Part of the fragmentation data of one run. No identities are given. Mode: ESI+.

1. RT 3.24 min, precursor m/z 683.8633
data = {215.166: 8, 229.153: 25, 230.110: 17, 277.120: 9, 286.174: 8, 345.156: 9, 358.164: 7, 471.255: 7, 471.303: 8, 495.756: 9, 523.321: 7, 535.272: 8, 555.222: 8, 617.268: 8, 640.571: 7, 674.378: 23, 675.355: 13, 676.333: 8, 681.294: 8, 681.351: 14, 682.330: 13, 683.858: 100}

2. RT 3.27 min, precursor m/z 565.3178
data = {120.079: 15, 129.065: 5, 129.102: 8, 136.076: 8, 173.094: 6, 201.122: 10, 203.105: 5, 215.137: 15, 229.156: 6, 240.131: 6, 244.135: 6, 263.142: 6, 272.159: 6, 277.120: 5, 301.111: 5, 385.216: 5, 549.272: 7, 556.809: 10, 557.311: 5, 563.241: 7, 563.806: 10, 565.319: 100}

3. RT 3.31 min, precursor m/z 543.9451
data = {120.077: 17, 188.069: 100, 189.071: 36, 199.180: 19, 201.122: 43, 205.096: 21, 215.140: 16, 227.172: 15, 228.134: 12, 229.117: 20, 251.100: 14, 267.137: 13, 277.117: 14, 299.176: 25, 301.111: 16, 302.132: 25, 319.198: 12, 320.161: 17, 397.217: 13, 405.874: 26, 406.203: 18, 530.783: 13}

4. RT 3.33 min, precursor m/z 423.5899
data = {102.054: 35, 120.083: 35, 129.101: 100, 136.077: 22, 173.091: 30, 183.150: 23, 185.165: 24, 186.123: 89, 187.129: 27, 201.086: 30, 201.120: 20, 229.151: 20, 266.114: 27, 267.179: 30, 282.159: 19, 283.140: 48, 284.143: 19, 285.192: 63, 300.167: 27, 370.276: 18, 398.278: 56, 413.252: 37}

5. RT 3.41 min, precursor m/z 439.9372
data = {110.070: 15, 120.079: 13, 129.103: 15, 136.077: 12, 173.130: 7, 199.075: 9, 199.181: 10, 201.120: 8, 209.100: 10, 211.145: 7, 215.138: 100, 216.139: 13, 227.112: 18, 229.153: 10, 231.121: 11, 270.192: 7, 284.122: 25, 355.279: 18, 383.272: 27, 393.854: 9, 411.725: 10, 439.936: 7}

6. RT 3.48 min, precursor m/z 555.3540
data = {86.098: 5, 120.084: 6, 129.103: 5, 147.114: 13, 201.122: 12, 215.138: 6, 216.103: 5, 218.149: 8, 229.153: 9, 240.139: 7, 279.132: 4, 284.144: 4, 295.159: 4, 297.153: 7, 325.151: 16, 331.236: 9, 371.226: 4, 410.235: 6, 496.360: 10, 497.359: 6, 546.847: 4, 555.354: 100}

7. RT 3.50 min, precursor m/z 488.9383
data = {86.097: 38, 117.066: 25, 120.080: 23, 130.090: 25, 136.074: 100, 159.089: 22, 183.111: 20, 197.128: 28, 201.122: 100, 213.127: 20, 215.139: 51, 229.117: 30, 229.152: 44, 243.138: 44, 249.159: 39, 258.146: 45, 260.202: 20, 263.141: 45, 271.149: 22, 344.190: 28, 353.182: 25, 466.259: 43}

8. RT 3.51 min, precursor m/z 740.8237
data = {161.095: 14, 189.088: 22, 189.121: 34, 229.153: 13, 272.123: 38, 290.172: 55, 419.177: 14, 471.265: 11, 484.322: 15, 594.215: 10, 624.758: 10, 646.772: 35, 647.286: 16, 647.775: 15, 675.269: 14, 723.299: 12, 731.813: 17, 732.321: 11, 737.395: 12, 738.364: 10, 738.426: 11, 740.828: 100}

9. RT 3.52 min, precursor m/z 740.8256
data = {132.100: 20, 159.074: 10, 189.120: 42, 215.142: 10, 229.149: 10, 272.124: 25, 290.168: 59, 291.171: 12, 414.247: 10, 485.324: 10, 530.692: 9, 596.740: 10, 606.930: 11, 646.774: 26, 647.268: 16, 666.788: 9, 675.779: 9, 731.816: 15, 732.327: 15, 738.415: 15, 738.848: 9, 740.824: 100}

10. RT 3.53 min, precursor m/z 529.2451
data = {120.080: 18, 129.101: 20, 197.125: 17, 201.123: 34, 215.138: 30, 217.132: 21, 227.173: 19, 229.162: 29, 253.123: 15, 260.122: 19, 263.143: 100, 264.142: 19, 273.130: 17, 276.039: 24, 302.153: 20, 325.145: 14, 363.179: 15, 384.181: 25, 399.219: 14, 507.742: 14, 521.234: 16, 529.242: 43}

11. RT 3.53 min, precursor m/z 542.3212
data = {120.079: 17, 129.103: 7, 166.085: 19, 188.071: 20, 201.125: 6, 205.096: 14, 211.144: 6, 229.155: 20, 249.122: 79, 250.124: 10, 251.102: 6, 267.133: 100, 268.136: 14, 277.118: 65, 278.119: 12, 299.171: 9, 345.166: 7, 360.155: 11, 361.162: 6, 378.165: 33, 381.160: 6, 525.233: 17}

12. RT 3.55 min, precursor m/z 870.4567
data = {243.135: 4, 380.149: 7, 398.167: 37, 399.172: 7, 480.210: 6, 497.234: 22, 498.239: 10, 610.321: 5, 611.313: 7, 622.272: 5, 623.279: 5, 626.280: 5, 628.328: 100, 629.329: 27, 630.342: 7, 640.289: 25, 721.371: 8, 722.339: 7, 739.361: 30, 740.371: 7, 852.440: 5, 870.454: 59}

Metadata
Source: Homo sapiens
Mass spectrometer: maXis
Clinical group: cystic fibrosis
Extract: ethyl acetate and methanol
Method: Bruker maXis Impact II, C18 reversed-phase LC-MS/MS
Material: sputum
Study: Longitudinal CF Sputum Samples
Repository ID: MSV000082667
